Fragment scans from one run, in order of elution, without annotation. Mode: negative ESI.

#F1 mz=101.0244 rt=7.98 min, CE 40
s (>20%): m/z 79.8110

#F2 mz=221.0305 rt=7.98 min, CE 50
w (<5%): m/z 64.9999
m (5-20%): m/z 202.1004; 202.0565; 59.0141; 57.0874
s (>20%): m/z 203.0871; 202.0788; 201.0716

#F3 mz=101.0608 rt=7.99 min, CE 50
m (5-20%): m/z 86.9814
s (>20%): m/z 101.0606

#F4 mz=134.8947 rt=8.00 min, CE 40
w (<5%): m/z 120.0219; 108.0316; 99.9259; 93.0347; 93.0208; 92.0264
m (5-20%): m/z 66.0098
s (>20%): m/z 134.8948

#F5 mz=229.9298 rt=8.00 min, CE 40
w (<5%): m/z 71.0879; 58.9035; 52.0578
s (>20%): m/z 203.0866; 202.0788; 201.0706

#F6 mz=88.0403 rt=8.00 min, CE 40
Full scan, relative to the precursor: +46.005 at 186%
w (<5%): m/z 57.7811; 50.6862
s (>20%): m/z 88.0404

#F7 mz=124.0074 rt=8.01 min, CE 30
s (>20%): m/z 124.0074; 79.9572

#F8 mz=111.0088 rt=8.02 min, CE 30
s (>20%): m/z 111.0108; 92.0127

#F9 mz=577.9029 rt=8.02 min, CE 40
m (5-20%): m/z 158.9251
s (>20%): m/z 560.8897; 480.9229; 366.8930; 313.8202; 295.8111; 203.0868; 202.0788; 201.0712; 78.9593

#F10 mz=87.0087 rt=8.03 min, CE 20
m (5-20%): m/z 87.0090
s (>20%): m/z 87.0453; 87.0034

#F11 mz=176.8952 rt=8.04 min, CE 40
m (5-20%): m/z 76.9703; 60.1284; 56.5077
s (>20%): m/z 176.8957; 159.8926

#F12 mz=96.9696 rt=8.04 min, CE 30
s (>20%): m/z 96.9699; 78.9590

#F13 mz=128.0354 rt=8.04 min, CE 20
m (5-20%): m/z 66.9624; 51.0593
s (>20%): m/z 128.0355

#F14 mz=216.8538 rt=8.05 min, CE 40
w (<5%): m/z 99.9257
m (5-20%): m/z 203.0865; 202.0788; 201.0708; 174.9921
s (>20%): m/z 216.8536; 199.8509; 116.9285; 59.0138

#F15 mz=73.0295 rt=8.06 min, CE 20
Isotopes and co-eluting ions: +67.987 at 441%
s (>20%): m/z 70.8148; 70.3297; 58.9900; 54.4883

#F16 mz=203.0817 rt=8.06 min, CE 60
s (>20%): m/z 201.0717; 59.0138

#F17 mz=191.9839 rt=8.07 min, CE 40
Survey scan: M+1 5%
w (<5%): m/z 178.8940; 175.0225; 57.9772
m (5-20%): m/z 176.9604; 132.9699
s (>20%): m/z 59.0139

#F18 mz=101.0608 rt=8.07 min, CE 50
m (5-20%): m/z 81.1743
s (>20%): m/z 101.0607

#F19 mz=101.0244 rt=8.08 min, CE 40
s (>20%): m/z 65.9136

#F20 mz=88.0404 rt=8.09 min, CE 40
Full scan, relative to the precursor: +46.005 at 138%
w (<5%): m/z 69.3947
s (>20%): m/z 88.0404

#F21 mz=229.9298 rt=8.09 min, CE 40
w (<5%): m/z 202.1031
s (>20%): m/z 203.0869; 202.0788; 201.0708

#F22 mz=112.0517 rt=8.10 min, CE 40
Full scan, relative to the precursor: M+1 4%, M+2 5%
m (5-20%): m/z 86.2225; 71.9177
s (>20%): m/z 97.9318; 56.0978

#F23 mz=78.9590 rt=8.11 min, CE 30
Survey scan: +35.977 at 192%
m (5-20%): m/z 79.0178; 78.9191
s (>20%): m/z 78.9591

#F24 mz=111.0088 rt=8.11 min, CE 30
s (>20%): m/z 111.0100; 68.0255

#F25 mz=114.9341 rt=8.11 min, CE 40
w (<5%): m/z 99.9256; 84.9389
s (>20%): m/z 114.9341; 97.9313

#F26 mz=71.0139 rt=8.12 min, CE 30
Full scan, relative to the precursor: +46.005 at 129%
s (>20%): m/z 71.0140

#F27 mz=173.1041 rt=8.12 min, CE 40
m (5-20%): m/z 131.0831; 76.9701
s (>20%): m/z 154.9475

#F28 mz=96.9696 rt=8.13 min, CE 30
s (>20%): m/z 96.9698; 78.9590

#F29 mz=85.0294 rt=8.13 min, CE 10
s (>20%): m/z 85.0296; 57.9934

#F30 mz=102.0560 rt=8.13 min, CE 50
s (>20%): m/z 71.1375; 60.4332; 57.3178

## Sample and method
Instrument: Thermo Orbitrap Exploris 120
Preparation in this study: Colon (25 mg) homogenised in cold 80% methanol, dried, reconstituted; HILIC ( Premier ZHILIC) on Orbitrap Exploris 120, negative ESI, m/z 70-1050, pooled QC runs.
Run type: pooled QC
Sample: chromatography: HILIC; Premier ZHILIC column (2.1 × 100 mm, 1.7 μm); material: Colon
Dataset: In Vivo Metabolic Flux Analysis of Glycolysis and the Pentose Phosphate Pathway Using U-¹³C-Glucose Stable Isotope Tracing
